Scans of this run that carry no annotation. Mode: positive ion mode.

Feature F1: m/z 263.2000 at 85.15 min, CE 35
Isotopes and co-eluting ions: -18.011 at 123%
(125.0477) 31
(147.0336) 13
(149.1202) 13
(151.0818) 71
(161.0107) 17
(165.1312) 12
(217.2676) 20
(227.1412) 18
(235.2753) 22
(245.2420) 100

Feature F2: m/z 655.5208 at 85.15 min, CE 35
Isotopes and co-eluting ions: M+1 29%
(284.2234) 46
(327.2695) 11
(555.5383) 100
(556.5573) 38
(571.6818) 15
(578.8552) 12
(596.7025) 21
(636.6808) 11
(637.6895) 40
(638.7326) 23

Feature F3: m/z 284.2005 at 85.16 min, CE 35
(147.9971) 47
(172.0411) 35
(186.0694) 100
(200.1790) 48
(214.1146) 24
(228.1972) 20
(242.3068) 62
(255.1611) 18
(256.2969) 32
(266.1651) 21

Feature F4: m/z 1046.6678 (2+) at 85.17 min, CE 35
(485.9022) 27
(704.4807) 26
(712.6550) 30
(885.3719) 32
(918.3337) 17
(931.8513) 22
(1002.2164) 34
(1005.3242) 23
(1028.5277) 100
(1030.2623) 20

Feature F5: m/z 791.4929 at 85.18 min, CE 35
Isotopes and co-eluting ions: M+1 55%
(368.1063) 28
(620.8950) 43
(656.8026) 34
(672.3658) 28
(733.9701) 55
(759.3755) 26
(768.8406) 61
(773.5112) 36
(774.4627) 100
(775.1117) 30

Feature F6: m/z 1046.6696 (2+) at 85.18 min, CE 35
(430.1942) 22
(705.0950) 100
(875.4238) 29
(892.5101) 56
(918.5447) 29
(927.2769) 25
(976.0271) 21
(1011.1189) 43
(1022.4822) 34
(1733.2166) 34

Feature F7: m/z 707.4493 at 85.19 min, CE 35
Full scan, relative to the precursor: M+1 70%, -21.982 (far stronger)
(365.3918) 80
(369.3937) 19
(533.6404) 53
(534.7902) 37
(535.6341) 100
(536.3394) 26
(599.5060) 15
(602.6676) 17
(688.4525) 16
(689.4991) 45

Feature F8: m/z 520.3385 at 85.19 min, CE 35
(184.0650) 51
(475.1627) 2
(502.4130) 100

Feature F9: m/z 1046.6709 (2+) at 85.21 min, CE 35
(667.5327) 44
(704.9287) 78
(705.6047) 62
(740.5235) 74
(869.6445) 54
(882.5104) 52
(884.4071) 54
(1003.7329) 79
(1028.4615) 38
(1029.2842) 100

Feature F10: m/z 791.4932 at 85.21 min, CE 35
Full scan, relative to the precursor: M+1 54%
(343.2751) 31
(577.5239) 27
(589.0576) 44
(717.5747) 21
(743.3544) 26
(746.5070) 21
(759.9071) 26
(768.6196) 39
(773.8363) 88
(774.6002) 100

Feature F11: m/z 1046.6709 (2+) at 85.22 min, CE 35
(468.2504) 37
(583.5261) 66
(597.5238) 37
(699.9339) 55
(755.3928) 45
(975.4954) 43
(988.5438) 36
(1000.5286) 83
(1013.9031) 100
(1028.5544) 83

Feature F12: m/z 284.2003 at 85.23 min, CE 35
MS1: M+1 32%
(147.9821) 46
(160.0949) 24
(172.0338) 41
(174.0726) 18
(185.1238) 19
(186.0508) 100
(200.0852) 48
(214.2297) 22
(242.2051) 52
(256.3037) 29

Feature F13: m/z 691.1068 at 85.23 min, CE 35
(348.4157) 57
(480.3641) 33
(607.6429) 48
(630.5628) 25
(644.8105) 60
(646.7146) 58
(647.6022) 40
(661.6168) 29
(672.6130) 59
(673.6830) 100

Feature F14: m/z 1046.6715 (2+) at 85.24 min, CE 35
(324.1859) 52
(681.9898) 50
(686.9988) 63
(733.8451) 82
(813.7750) 56
(844.1512) 100
(853.6892) 99
(981.9929) 56
(1001.7285) 69
(1002.5730) 69

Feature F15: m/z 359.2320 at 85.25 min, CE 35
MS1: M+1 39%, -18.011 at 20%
(193.1708) 8
(296.3492) 4
(300.2842) 18
(313.3371) 6
(314.3340) 18
(324.2512) 8
(330.3498) 8
(331.3318) 43
(341.3398) 50
(342.2904) 100

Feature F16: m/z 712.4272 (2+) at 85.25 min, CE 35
(343.2824) 3
(541.0167) 100
(693.8528) 4

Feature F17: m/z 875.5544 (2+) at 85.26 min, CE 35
(533.4957) 19
(704.3257) 100

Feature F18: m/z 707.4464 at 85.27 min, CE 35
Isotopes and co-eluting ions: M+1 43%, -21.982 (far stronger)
(365.4324) 48
(465.2973) 9
(533.6229) 33
(534.6174) 29
(535.5163) 100
(536.1906) 64
(614.5348) 12
(675.3074) 18
(688.5926) 12
(689.5037) 19

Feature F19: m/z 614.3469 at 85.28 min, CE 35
(343.3956) 28
(415.2512) 28
(427.1526) 27
(442.4440) 26
(443.4774) 54
(467.2785) 38
(533.4625) 23
(595.7344) 60
(596.4780) 100
(605.3768) 25

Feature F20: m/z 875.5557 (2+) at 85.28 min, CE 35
(440.3068) 6
(517.7411) 5
(587.0456) 8
(625.5552) 5
(627.6125) 5
(703.8693) 14
(704.5212) 100
(799.6417) 10
(829.3134) 9
(856.6158) 13

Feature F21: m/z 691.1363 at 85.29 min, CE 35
(337.4033) 28
(408.4858) 26
(437.2758) 33
(485.3086) 32
(607.5444) 26
(639.5557) 32
(654.6695) 60
(658.3647) 49
(672.5794) 92
(673.5698) 100

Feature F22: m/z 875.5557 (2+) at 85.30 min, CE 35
(533.4728) 16
(704.3841) 100

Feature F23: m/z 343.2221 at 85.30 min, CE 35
(186.1560) 28
(193.0149) 13
(200.0084) 13
(205.0565) 33
(233.1722) 14
(243.1808) 34
(245.2109) 18
(284.2275) 100
(325.2666) 12
(326.3641) 31

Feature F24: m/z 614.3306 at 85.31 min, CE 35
(335.1336) 25
(343.3144) 34
(399.2430) 18
(468.7311) 18
(525.4020) 24
(541.1556) 20
(568.0167) 51
(568.8755) 22
(595.6026) 100
(596.5222) 71

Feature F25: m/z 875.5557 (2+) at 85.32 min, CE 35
(343.4080) 16
(483.1684) 10
(533.4376) 29
(627.0961) 16
(704.4272) 100
(741.4301) 11
(830.6200) 14
(839.1954) 12
(856.4636) 35
(857.9973) 9

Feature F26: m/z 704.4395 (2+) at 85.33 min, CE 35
(362.4350) 3
(533.5326) 100

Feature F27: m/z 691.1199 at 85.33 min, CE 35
(428.4873) 27
(448.3384) 36
(518.9149) 73
(546.3876) 23
(573.7773) 25
(628.5648) 28
(630.5547) 23
(672.6448) 100
(673.6446) 32
(674.7932) 26

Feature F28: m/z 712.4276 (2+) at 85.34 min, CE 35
(343.3080) 5
(540.8103) 100
(541.5105) 46
(564.6415) 2
(693.5610) 2
(694.8104) 5
(738.5640) 3

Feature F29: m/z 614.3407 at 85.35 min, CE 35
(342.2052) 35
(343.3814) 32
(382.6531) 29
(454.3995) 18
(467.6629) 26
(553.4435) 19
(595.5148) 91
(596.5377) 100
(597.4761) 20
(604.5704) 45

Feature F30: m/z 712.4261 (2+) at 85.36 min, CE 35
(343.4111) 3
(540.8947) 16
(541.5034) 100

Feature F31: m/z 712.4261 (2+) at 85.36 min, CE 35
(541.6304) 100
(542.5670) 3

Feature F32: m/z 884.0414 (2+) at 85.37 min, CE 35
(541.2125) 41
(712.1251) 37
(713.1846) 31
(753.6771) 29
(833.7149) 38
(837.9178) 80
(847.6570) 46
(865.4495) 100
(873.4835) 36
(1137.4402) 53

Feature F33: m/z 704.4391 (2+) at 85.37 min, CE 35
(362.2581) 2
(510.4153) 3
(533.4332) 100

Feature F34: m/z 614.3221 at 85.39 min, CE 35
(362.4370) 31
(483.0538) 39
(525.2304) 21
(532.4533) 21
(555.4072) 21
(558.5480) 23
(568.0955) 39
(569.2206) 36
(595.6337) 100
(596.5799) 58

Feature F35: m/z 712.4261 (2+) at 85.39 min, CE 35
(343.3019) 2
(541.3035) 100
(542.0308) 11

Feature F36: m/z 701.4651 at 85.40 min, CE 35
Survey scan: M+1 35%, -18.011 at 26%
(360.0032) 8
(383.4644) 100
(491.5027) 7
(509.4954) 75
(561.5969) 7
(572.3699) 11
(575.5387) 8
(613.7630) 11
(682.6478) 19
(683.6099) 31

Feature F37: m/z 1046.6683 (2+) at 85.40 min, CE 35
(533.8528) 64
(611.4150) 43
(618.6737) 55
(704.8130) 80
(706.2309) 55
(876.0353) 62
(901.7594) 53
(918.6967) 43
(1029.4050) 45
(1030.3560) 100

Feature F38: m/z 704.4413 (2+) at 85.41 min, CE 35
(362.3185) 3
(533.4106) 100

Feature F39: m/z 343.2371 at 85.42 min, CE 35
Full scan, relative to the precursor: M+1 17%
(171.9882) 15
(186.0778) 31
(200.0505) 16
(205.1403) 39
(243.1649) 40
(245.1960) 20
(272.2671) 15
(284.2050) 100
(325.3222) 14
(326.2811) 28

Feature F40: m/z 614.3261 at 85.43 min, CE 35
(359.3171) 23
(441.3572) 22
(443.0135) 41
(445.1924) 21
(553.5434) 29
(554.8259) 48
(595.5595) 100
(596.4526) 92
(597.4367) 32
(598.6218) 36

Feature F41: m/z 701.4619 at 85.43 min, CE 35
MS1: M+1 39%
(317.3270) 9
(341.3983) 9
(343.3077) 18
(383.3230) 100
(474.4971) 6
(491.4064) 12
(509.5128) 70
(554.5543) 10
(573.3959) 9
(683.5637) 35

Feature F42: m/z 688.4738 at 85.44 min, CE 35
(343.3282) 40
(627.4600) 13
(628.6017) 13
(652.5488) 13
(653.2283) 13
(657.8906) 17
(669.9901) 100
(670.9184) 14
(671.7443) 13
(674.2707) 18

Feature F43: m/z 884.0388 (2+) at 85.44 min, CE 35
(379.0244) 28
(535.8586) 23
(649.9374) 20
(710.5023) 21
(712.9568) 65
(721.6614) 24
(824.0829) 27
(852.3641) 48
(865.2293) 31
(866.3679) 100

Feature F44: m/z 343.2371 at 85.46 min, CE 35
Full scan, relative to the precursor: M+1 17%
(172.1287) 13
(186.0141) 30
(193.1732) 13
(200.0506) 16
(205.1471) 33
(233.1651) 11
(243.1291) 37
(245.1440) 21
(284.2258) 100
(326.2648) 27

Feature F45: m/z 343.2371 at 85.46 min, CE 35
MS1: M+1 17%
(186.1571) 32
(200.1642) 18
(205.0598) 36
(243.1310) 48
(244.1420) 19
(245.2264) 23
(272.2123) 17
(284.2371) 100
(285.2469) 41
(326.3022) 30

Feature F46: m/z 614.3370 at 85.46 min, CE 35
(342.0407) 32
(399.1477) 24
(441.3245) 25
(443.2881) 36
(479.2050) 19
(480.3749) 26
(552.3654) 20
(595.2525) 92
(596.4095) 100
(597.3312) 28

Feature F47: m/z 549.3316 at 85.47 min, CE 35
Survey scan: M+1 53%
(205.0596) 13
(322.3283) 7
(331.2505) 8
(343.4236) 4
(357.3496) 26
(371.2418) 43
(381.3917) 100
(409.2869) 5
(517.4835) 5
(531.3735) 5

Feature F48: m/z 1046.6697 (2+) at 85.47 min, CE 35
(705.0844) 100
(705.7372) 28
(768.0565) 33
(883.4073) 29
(914.9724) 35
(954.6025) 58
(961.6401) 29
(965.1074) 27
(1014.9241) 38
(1029.4812) 61

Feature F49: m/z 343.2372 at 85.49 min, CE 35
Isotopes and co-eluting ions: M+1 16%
(172.0472) 16
(186.0177) 33
(200.1512) 17
(205.1841) 30
(243.1315) 39
(244.1208) 19
(245.1620) 19
(284.2186) 100
(285.3058) 34
(326.3152) 32

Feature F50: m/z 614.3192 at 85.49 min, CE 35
(341.2688) 28
(343.3089) 66
(370.9114) 29
(442.4215) 34
(481.5224) 28
(540.8718) 28
(568.0751) 37
(584.5415) 31
(595.4434) 100
(596.4756) 97

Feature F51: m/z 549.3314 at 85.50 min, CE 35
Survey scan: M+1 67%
(205.1427) 10
(207.1965) 4
(322.3397) 6
(331.3016) 6
(357.3400) 25
(371.2903) 43
(381.3316) 100
(409.4033) 5
(530.5547) 4
(531.4219) 5

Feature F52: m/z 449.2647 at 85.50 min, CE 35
(169.0982) 7
(245.2378) 6
(263.3156) 7
(337.3228) 100
(390.6517) 5
(391.3723) 5
(421.3405) 6
(426.9253) 5
(430.0549) 5
(431.1915) 67

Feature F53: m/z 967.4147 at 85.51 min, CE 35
(343.3502) 100
(401.2517) 35
(562.2497) 36
(648.6703) 29
(771.5646) 30
(795.3657) 39
(822.2924) 52
(823.4826) 52
(863.9348) 29
(948.8436) 58

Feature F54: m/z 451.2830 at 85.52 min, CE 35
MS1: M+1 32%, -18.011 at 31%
(300.3175) 16
(321.2343) 12
(380.3298) 18
(381.4005) 53
(395.4505) 100
(402.4016) 14
(407.2992) 13
(420.3590) 16
(423.4629) 19
(433.2784) 69

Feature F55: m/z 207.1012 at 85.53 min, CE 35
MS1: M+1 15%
(147.0605) 2
(151.0012) 6
(175.0814) 16
(176.0294) 100
(177.0563) 16
(179.0898) 9
(189.1016) 2
(192.1118) 17

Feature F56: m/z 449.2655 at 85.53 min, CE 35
(169.0795) 8
(233.0075) 8
(245.1845) 9
(337.3577) 100
(391.3020) 10
(403.3266) 10
(417.3686) 7
(421.4637) 10
(430.3391) 13
(431.2561) 84

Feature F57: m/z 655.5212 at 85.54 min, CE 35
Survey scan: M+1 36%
(284.2324) 42
(285.3552) 15
(327.2545) 10
(555.5697) 100
(556.5571) 44
(571.7133) 11
(596.6194) 16
(637.7100) 53
(638.6617) 25
(639.6530) 12

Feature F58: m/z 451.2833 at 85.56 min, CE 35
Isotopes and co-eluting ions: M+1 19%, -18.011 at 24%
(283.2326) 10
(353.3534) 11
(366.2929) 12
(380.3219) 22
(381.4007) 50
(395.3576) 100
(402.3596) 11
(420.3197) 15
(423.3796) 12
(433.3472) 61

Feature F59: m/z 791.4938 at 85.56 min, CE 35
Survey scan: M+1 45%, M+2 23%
(343.1934) 21
(399.3773) 23
(449.2687) 29
(548.4920) 28
(581.2302) 23
(619.5056) 28
(639.3708) 25
(674.6111) 23
(772.5522) 31
(773.5969) 100

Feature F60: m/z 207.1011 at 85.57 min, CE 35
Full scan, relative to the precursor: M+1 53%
(146.9866) 3
(151.0324) 5
(175.0117) 15
(175.9863) 100
(177.1329) 14
(179.0299) 10
(192.0089) 15

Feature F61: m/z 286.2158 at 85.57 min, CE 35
(130.0148) 11
(187.0600) 24
(216.1198) 55
(230.2164) 15
(231.2259) 15
(242.2366) 9
(244.2791) 10
(258.1766) 100
(268.2064) 47
(284.2304) 64

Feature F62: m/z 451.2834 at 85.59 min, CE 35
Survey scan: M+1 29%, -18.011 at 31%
(380.3572) 21
(381.3587) 57
(382.3679) 13
(395.2675) 100
(396.3012) 26
(402.3899) 11
(420.3738) 18
(423.2366) 21
(433.3391) 65
(434.3889) 19

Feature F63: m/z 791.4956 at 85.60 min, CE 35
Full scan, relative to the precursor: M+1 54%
(527.5164) 12
(530.4240) 11
(548.4994) 34
(590.3487) 9
(593.5764) 15
(715.7296) 15
(731.5698) 21
(741.2006) 11
(747.7687) 19
(773.1276) 100

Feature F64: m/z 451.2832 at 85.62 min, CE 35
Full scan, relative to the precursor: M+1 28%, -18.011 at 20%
(380.2835) 22
(381.2991) 69
(382.3201) 19
(395.3780) 100
(396.3184) 40
(419.4738) 14
(420.4020) 20
(423.3549) 18
(433.3666) 69
(434.3890) 28

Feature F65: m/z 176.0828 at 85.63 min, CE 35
(161.0130) 100

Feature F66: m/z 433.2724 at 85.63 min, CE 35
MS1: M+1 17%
(293.2428) 14
(303.1322) 12
(304.2406) 12
(307.1802) 22
(321.2851) 21
(335.2250) 30
(401.3359) 39
(402.3636) 100
(415.3815) 14
(418.3860) 23

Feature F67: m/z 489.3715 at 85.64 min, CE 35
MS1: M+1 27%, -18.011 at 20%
(317.1947) 15
(345.3294) 13
(361.2537) 16
(363.3665) 16
(415.3412) 13
(419.4083) 31
(433.5006) 26
(443.3610) 22
(461.4542) 21
(471.3863) 100

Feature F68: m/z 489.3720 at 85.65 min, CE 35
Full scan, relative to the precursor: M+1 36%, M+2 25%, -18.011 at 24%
(347.3091) 17
(361.3487) 16
(363.4182) 13
(391.4795) 10
(415.4378) 13
(419.3993) 20
(433.4629) 29
(443.3863) 13
(461.4051) 23
(471.4244) 100

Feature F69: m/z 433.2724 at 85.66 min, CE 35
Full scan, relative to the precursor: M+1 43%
(293.2573) 11
(303.2003) 12
(304.2202) 13
(307.1594) 20
(321.2455) 17
(335.2732) 27
(401.2607) 38
(402.3390) 100
(415.4057) 11
(418.3318) 16

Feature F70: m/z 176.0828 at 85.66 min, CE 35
(160.9845) 100

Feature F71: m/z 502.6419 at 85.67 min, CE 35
(334.0852) 24
(335.2182) 43
(453.1960) 24
(456.3734) 26
(458.1027) 20
(466.3346) 20
(470.4836) 62
(471.4239) 20
(484.3429) 100
(485.3351) 83

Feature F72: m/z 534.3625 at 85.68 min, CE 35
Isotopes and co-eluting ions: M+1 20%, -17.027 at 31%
(184.1104) 20
(343.2913) 18
(355.2221) 28
(433.4191) 63
(434.4829) 100
(463.7097) 26
(499.4260) 48
(515.6012) 33
(516.5338) 77
(517.5110) 14

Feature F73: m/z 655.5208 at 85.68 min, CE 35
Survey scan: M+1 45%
(268.2884) 6
(284.2162) 32
(327.2796) 8
(555.4720) 100
(556.5694) 29
(571.6227) 9
(596.6060) 10
(636.6699) 10
(637.6613) 32
(638.7405) 15

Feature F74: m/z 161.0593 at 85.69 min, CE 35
(105.0783) 12
(115.0464) 6
(128.9686) 8
(130.9648) 16
(132.9741) 100

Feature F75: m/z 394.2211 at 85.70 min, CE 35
(257.1795) 10
(295.1453) 39
(296.3360) 9
(309.1565) 15
(348.2050) 60
(363.3358) 25
(375.2936) 9
(376.3936) 21
(377.1798) 100
(379.3711) 10

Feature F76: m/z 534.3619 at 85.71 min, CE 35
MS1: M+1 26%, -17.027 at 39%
(184.1710) 15
(343.4035) 15
(355.2633) 30
(362.3766) 14
(433.3568) 80
(434.3685) 100
(435.4038) 14
(499.3039) 51
(515.5696) 32
(516.4845) 49

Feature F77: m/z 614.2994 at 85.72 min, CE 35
(418.4439) 45
(483.4033) 36
(545.5406) 89
(546.5641) 49
(565.0912) 34
(567.3792) 79
(568.2964) 29
(570.4473) 29
(595.4075) 95
(596.5120) 100

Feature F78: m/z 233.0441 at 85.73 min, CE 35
(173.0047) 100
(188.9758) 4
(205.0824) 17
(217.9904) 86

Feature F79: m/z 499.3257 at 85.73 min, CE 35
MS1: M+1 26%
(245.2179) 11
(263.3199) 15
(305.3070) 10
(337.3128) 100
(353.3539) 12
(371.3712) 20
(399.2456) 10
(445.4441) 32
(463.3826) 31
(481.2545) 52

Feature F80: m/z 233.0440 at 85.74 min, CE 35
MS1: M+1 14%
(172.9940) 100
(189.1324) 4
(205.0957) 17
(218.0373) 82

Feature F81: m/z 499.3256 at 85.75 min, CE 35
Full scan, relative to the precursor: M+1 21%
(245.2784) 12
(263.2409) 13
(337.2940) 100
(343.3836) 8
(353.3048) 16
(371.3541) 20
(399.3083) 12
(445.3017) 34
(463.3544) 30
(481.4557) 46

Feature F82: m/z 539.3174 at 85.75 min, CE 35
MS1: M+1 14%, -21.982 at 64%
(185.1866) 30
(203.1339) 66
(259.2599) 54
(377.2951) 25
(409.4276) 68
(494.4183) 80
(495.5057) 44
(503.4727) 42
(520.3693) 97
(521.4934) 100

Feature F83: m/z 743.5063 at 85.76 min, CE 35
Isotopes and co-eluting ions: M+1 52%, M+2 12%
(449.4150) 19
(457.2986) 7
(467.3226) 14
(489.5557) 12
(507.5695) 21
(525.4102) 7
(581.5450) 100
(601.4536) 10
(707.5270) 12
(725.7002) 39

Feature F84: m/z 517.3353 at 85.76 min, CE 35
(271.2957) 21
(299.2717) 77
(325.1952) 14
(333.2780) 18
(373.3708) 17
(443.4462) 37
(459.3448) 15
(481.4348) 38
(498.5646) 47
(499.3922) 100

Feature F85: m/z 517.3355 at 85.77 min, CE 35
(268.1871) 15
(414.1167) 18
(455.4237) 15
(459.5019) 19
(471.2905) 26
(475.7710) 23
(481.3626) 40
(485.2355) 15
(498.6944) 58
(499.4939) 100

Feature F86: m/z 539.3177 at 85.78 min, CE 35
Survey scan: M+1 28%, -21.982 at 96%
(203.0550) 36
(259.1540) 51
(377.3616) 57
(409.4764) 42
(451.4225) 25
(493.4465) 28
(494.4803) 66
(502.4043) 25
(520.4460) 62
(521.4205) 100

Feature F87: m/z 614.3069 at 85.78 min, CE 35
(418.4660) 17
(544.5423) 25
(545.4312) 100
(546.5013) 34
(567.2228) 65
(568.3712) 44
(569.5088) 19
(582.6688) 15
(595.5476) 43
(596.4269) 41

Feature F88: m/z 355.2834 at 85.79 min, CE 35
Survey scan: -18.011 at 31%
(245.3018) 43
(263.2834) 76
(265.2712) 8
(267.0352) 9
(281.2083) 11
(314.0379) 22
(319.2563) 5
(324.3667) 8
(337.3058) 100
(339.8411) 6

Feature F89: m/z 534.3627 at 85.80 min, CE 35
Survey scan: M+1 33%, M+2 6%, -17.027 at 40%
(433.6884) 38
(434.4793) 58
(435.3864) 78
(477.4209) 20
(499.5734) 28
(500.3530) 49
(503.3502) 25
(516.7219) 44
(517.4872) 100
(518.3760) 33

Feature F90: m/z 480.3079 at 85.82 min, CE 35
(288.1673) 4
(330.1041) 3
(339.4079) 69
(381.2813) 6
(419.3109) 7
(434.2417) 6
(435.3957) 3
(436.3300) 4
(446.2009) 4
(462.2458) 100

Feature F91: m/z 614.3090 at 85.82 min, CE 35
(464.1291) 14
(544.6373) 38
(545.4888) 100
(546.5066) 48
(567.5833) 13
(568.3560) 19
(572.8671) 13
(579.0826) 17
(595.4640) 27
(596.3199) 22

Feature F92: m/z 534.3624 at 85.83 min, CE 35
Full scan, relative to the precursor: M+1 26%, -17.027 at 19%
(354.7776) 18
(407.0878) 17
(433.3604) 29
(434.3412) 73
(435.4664) 78
(475.3859) 19
(500.3271) 32
(503.3669) 22
(516.5370) 35
(517.5270) 100

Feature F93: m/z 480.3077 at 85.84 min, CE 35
(288.1873) 2
(339.3932) 76
(381.3522) 5
(419.1550) 9
(420.3569) 3
(434.4194) 3
(447.2685) 3
(461.6939) 10
(462.3391) 100
(463.3960) 4

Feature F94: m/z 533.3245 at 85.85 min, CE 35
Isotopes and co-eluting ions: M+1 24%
(219.1759) 2
(271.1516) 2
(343.2845) 6
(353.3467) 3
(367.1617) 3
(402.4078) 5
(433.4273) 100
(435.4392) 4
(487.2285) 4
(515.5394) 9

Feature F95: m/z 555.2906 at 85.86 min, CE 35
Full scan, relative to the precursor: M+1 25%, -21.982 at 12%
(275.1219) 43
(293.1415) 28
(379.2565) 33
(481.8109) 100
(494.2920) 21
(495.5523) 18
(509.5053) 26
(523.4080) 26
(536.4959) 49
(537.3680) 69

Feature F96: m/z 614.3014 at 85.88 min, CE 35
(428.2195) 10
(544.3347) 18
(545.4270) 100
(546.4402) 34
(555.1305) 5
(567.2621) 15
(568.4379) 14
(572.7072) 7
(578.9225) 18
(595.4875) 9

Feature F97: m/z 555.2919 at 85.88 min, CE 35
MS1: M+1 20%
(184.1174) 31
(274.9703) 36
(292.9623) 21
(319.3528) 30
(379.0137) 43
(481.8637) 58
(494.5751) 23
(495.4468) 25
(536.6491) 46
(537.4988) 100

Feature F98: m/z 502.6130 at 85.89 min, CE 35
(402.2462) 23
(441.4819) 23
(443.1606) 23
(446.5018) 27
(459.4963) 24
(467.5335) 22
(470.2984) 48
(471.2099) 21
(484.3315) 100
(485.4088) 47

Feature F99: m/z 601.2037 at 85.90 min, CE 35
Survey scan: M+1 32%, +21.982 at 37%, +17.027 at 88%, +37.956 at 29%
(311.3033) 10
(407.1068) 19
(428.0803) 19
(429.7634) 15
(450.3432) 27
(554.8676) 18
(555.4921) 100
(565.1618) 10
(582.3198) 22
(583.4501) 30

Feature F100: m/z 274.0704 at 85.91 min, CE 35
(175.8146) 12
(215.2020) 12
(228.1186) 41
(231.1851) 23
(232.2349) 16
(238.0273) 16
(246.2855) 25
(252.9872) 25
(255.1779) 49
(256.1183) 100

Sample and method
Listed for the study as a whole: Petroselinum crispum, blank sample
Acquired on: LTQ-FT (Thermo Fisher Scientific)
Sample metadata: treatment: cultivation shelf grown; cultivar: Paramount; tissue: root
Project: LC-MS analysis of parsley
